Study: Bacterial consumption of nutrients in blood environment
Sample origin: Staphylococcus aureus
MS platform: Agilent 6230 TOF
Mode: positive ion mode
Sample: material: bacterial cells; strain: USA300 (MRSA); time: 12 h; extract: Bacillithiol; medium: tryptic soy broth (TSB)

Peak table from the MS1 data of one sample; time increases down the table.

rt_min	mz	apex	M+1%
9.23	666.347	2.1e4	33
9.23	868.465	1.4e4	40
9.25	744.357	1.8e4	-
9.27	549.270	2.8e4	26
9.27	627.285	2.2e4	-
9.27	751.388	1.5e4	38
9.27	734.335	6.6e3	38
9.28	315.113	2.4e4	-
9.28	267.214	9.2e3	-
9.28	317.111	8.0e3	-
9.30	617.259	6.3e3	-
9.32	500.228	2.2e4	30
9.32	510.208	2.1e4	22
9.32	295.218	1.6e4	-
9.32	393.131	1.3e4	-
9.32	166.056	6.1e3	-
9.33	634.311	2.8e4	29
9.33	432.192	2.7e4	21
9.33	575.192	6.7e3	-
9.35	198.031	2.1e4	-
9.35	276.050	1.5e4	-
9.35	221.192	1.1e4	-
9.35	200.025	7.7e3	-
9.37	488.328	2.5e4	33
9.37	458.114	8.3e3	-
9.37	266.021	6.2e3	-
9.37	516.393	6.2e3	-
9.38	364.253	2.8e4	24
9.40	294.217	4.8e4	-
9.40	517.242	3.3e4	24
9.40	399.128	3.1e4	-
9.40	358.240	2.4e4	32
9.40	275.215	9.6e3	-
9.40	334.192	6.7e3	-
9.42	400.155	2.6e4	-
9.42	313.229	6.9e3	-
9.42	549.086	6.6e3	-
9.43	229.157	1.2e4	-
9.43	230.187	8.7e3	-
9.43	472.366	6.7e3	-
9.45	155.063	4.1e4	-
9.45	290.213	1.5e4	-
9.45	106.950	1.3e4	-
9.45	334.236	6.0e3	-
9.47	248.196	1.7e4	-
9.47	164.999	9.3e3	-
9.47	265.188	6.6e3	-
9.48	178.138	3.8e4	-
9.48	176.143	3.2e4	-
9.48	345.231	1.3e4	-
9.48	299.052	1.3e4	-
9.48	158.148	1.3e4	-
9.48	350.333	1.1e4	-
9.48	299.145	9.5e3	-
9.48	147.979	9.0e3	-
9.48	678.321	6.6e3	-
9.48	290.165	5.9e3	-
9.50	284.177	2.5e4	-
9.50	173.130	9.6e3	-
9.52	606.294	2.3e4	-
9.52	488.204	2.0e4	-
9.52	207.116	2.0e4	-
9.52	182.061	1.6e4	-
9.52	224.130	1.4e4	-
9.52	312.119	8.4e3	-
9.53	516.250	3.0e4	-
9.53	203.155	9.7e3	-
9.55	397.249	8.6e3	-
9.55	380.218	7.5e3	-
9.55	329.282	6.6e3	-
9.55	441.240	5.7e3	-
9.56	228.142	1.9e4	-
9.56	400.318	9.9e3	-
9.56	607.298	8.1e3	-
9.56	823.220	8.1e3	-
9.56	271.171	6.3e3	-
9.56	493.021	5.6e3	-
9.58	87.091	2.6e4	-
9.58	74.061	2.2e4	-
9.58	624.339	9.4e3	59
9.58	552.286	8.2e3	-
9.60	328.292	2.7e4	-
9.60	158.156	1.3e4	-
9.60	133.125	1.2e4	-
9.60	202.220	9.0e3	-
9.60	416.157	6.7e3	-
9.61	264.198	1.3e4	-
9.61	676.600	1.1e4	-
9.61	234.186	9.9e3	-
9.61	94.065	7.2e3	-
9.61	940.394	6.8e3	69
9.61	1133.446	5.9e3	-
9.63	269.108	9.9e3	-
9.63	98.096	8.8e3	-
9.63	393.216	8.5e3	-
9.63	399.252	8.0e3	-
9.63	505.197	6.5e3	-
9.63	215.138	6.4e3	-
9.65	108.077	8.6e3	-
9.65	222.160	7.9e3	-
